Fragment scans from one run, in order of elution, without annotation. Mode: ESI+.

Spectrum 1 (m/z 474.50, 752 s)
strong (>30%): 414.299 472.302 415.303
medium (5-30%): 432.307 412.282 430.291 339.266 450.316 463.263 466.309

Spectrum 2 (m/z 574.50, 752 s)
strong (>30%): 553.233 391.290 557.251 569.203 561.264 571.287 309.260 569.315 510.266 551.195

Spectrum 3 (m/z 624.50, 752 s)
strong (>30%): 610.178 432.308 355.072 414.300 381.311 611.184 450.327 605.274 612.181 399.321

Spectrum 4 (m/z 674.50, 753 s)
strong (>30%): 667.342 664.310 299.137 668.349 429.167 665.304
medium (5-30%): 666.268 529.208 315.114 647.224

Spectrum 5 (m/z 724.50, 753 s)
strong (>30%): 719.243 703.198 499.115 721.226 704.206 720.238
medium (5-30%): 159.091 120.079 705.223 711.335

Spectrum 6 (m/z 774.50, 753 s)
strong (>30%): 763.403 120.081 129.103 159.093 762.914 86.096 764.377 762.067 70.065 755.437

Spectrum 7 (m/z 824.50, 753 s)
strong (>30%): 159.093 120.082 129.104 86.097 762.901 804.421 70.065 804.276 683.875 783.921

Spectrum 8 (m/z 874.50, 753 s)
strong (>30%): 855.492 856.848 854.353 120.083 859.445 859.194 129.102 858.092 159.093 857.971

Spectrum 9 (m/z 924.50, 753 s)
strong (>30%): 913.415 914.670 909.409 910.523 913.252 912.068 909.595 908.080 911.981 910.871

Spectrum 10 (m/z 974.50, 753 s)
strong (>30%): 972.104 970.666 969.225 970.553 972.002 971.818 972.909
medium (5-30%): 970.042 972.216 971.921

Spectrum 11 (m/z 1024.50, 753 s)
strong (>30%): 1006.566 1008.233 1008.053 1009.571 1006.702 1005.303 1014.029 1009.043 1006.115 1012.572

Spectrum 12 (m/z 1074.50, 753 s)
strong (>30%): 1051.533 1053.116 1052.922 1051.696

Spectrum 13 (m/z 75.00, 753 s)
strong (>30%): 59.050
medium (5-30%): 53.003 72.081 61.030 60.048 51.024 56.050 69.046
weak (<5%): 53.038 70.065

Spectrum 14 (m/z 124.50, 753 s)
strong (>30%): 58.064 118.085 59.048 65.038 77.037
medium (5-30%): 91.053 59.072 115.073 107.070 78.031

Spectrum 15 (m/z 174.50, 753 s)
strong (>30%): 135.090 149.023 162.111 150.025 115.055 67.053 112.893 134.062 163.039 170.098

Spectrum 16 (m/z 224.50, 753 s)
strong (>30%): 181.086 205.159
medium (5-30%): 149.023 197.152 95.083 182.090 159.065 207.165 163.078 161.131

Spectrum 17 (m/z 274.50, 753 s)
strong (>30%): 149.023
medium (5-30%): 219.175 150.026 181.087 121.028
weak (<5%): 220.176 205.085 223.096 209.116 257.162

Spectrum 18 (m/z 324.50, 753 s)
strong (>30%): 315.132 314.150 314.232 297.124 229.091
medium (5-30%): 295.204 296.139 320.289 269.129 275.098

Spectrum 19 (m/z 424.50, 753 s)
strong (>30%): 414.299 415.304
medium (5-30%): 339.268 321.256 412.281 201.161 175.142 416.304 215.180
weak (<5%): 158.079

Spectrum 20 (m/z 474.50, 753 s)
strong (>30%): 414.302 472.306 415.307
medium (5-30%): 432.316 412.286 450.323 339.269 321.262 466.316 430.303

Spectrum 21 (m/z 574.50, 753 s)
strong (>30%): 391.292 557.248 526.228 510.257 373.269 553.218 357.285 554.243 570.292 567.285

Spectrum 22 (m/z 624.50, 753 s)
strong (>30%): 610.174 605.267 432.308 399.324 450.318 612.179 355.069 381.314 414.300 611.186

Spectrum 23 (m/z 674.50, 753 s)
strong (>30%): 667.347 429.170 299.144 664.320 668.357 529.207 665.258 315.114 333.113
medium (5-30%): 659.234

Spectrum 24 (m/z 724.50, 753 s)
strong (>30%): 703.203 719.231 499.104 721.216 720.237
medium (5-30%): 120.080 704.211 159.091 702.275 701.376

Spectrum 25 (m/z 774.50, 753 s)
strong (>30%): 159.092 120.081 129.102 762.898 86.096 70.065 683.866 130.065 719.387 763.910

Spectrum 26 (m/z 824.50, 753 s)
strong (>30%): 159.092 120.081 129.104 86.097 763.400 762.901 805.456 70.065 807.989 805.734

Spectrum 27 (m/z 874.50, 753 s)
strong (>30%): 854.330 855.562 856.904 855.434 120.081 159.092 853.078 129.102 855.653 858.100

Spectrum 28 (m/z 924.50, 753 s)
strong (>30%): 909.323 908.019 910.630 912.121 909.470 914.607
medium (5-30%): 910.820 913.351 913.543 909.554

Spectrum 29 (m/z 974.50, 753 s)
strong (>30%): 971.962 970.607 972.127 972.830 970.728 971.363
medium (5-30%): 969.136 972.322 969.275 971.628

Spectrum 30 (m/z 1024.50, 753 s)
strong (>30%): 1008.194 1006.706 1005.279 1009.705 1011.074
medium (5-30%): 1015.572 1009.475 1010.935 1012.530 1005.126

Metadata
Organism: Homo sapiens
MS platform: TripleTOF 5600+
Clinical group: NASH with hepatocellular carcinoma
Material: serum
Method: SWATH positive mode
Study: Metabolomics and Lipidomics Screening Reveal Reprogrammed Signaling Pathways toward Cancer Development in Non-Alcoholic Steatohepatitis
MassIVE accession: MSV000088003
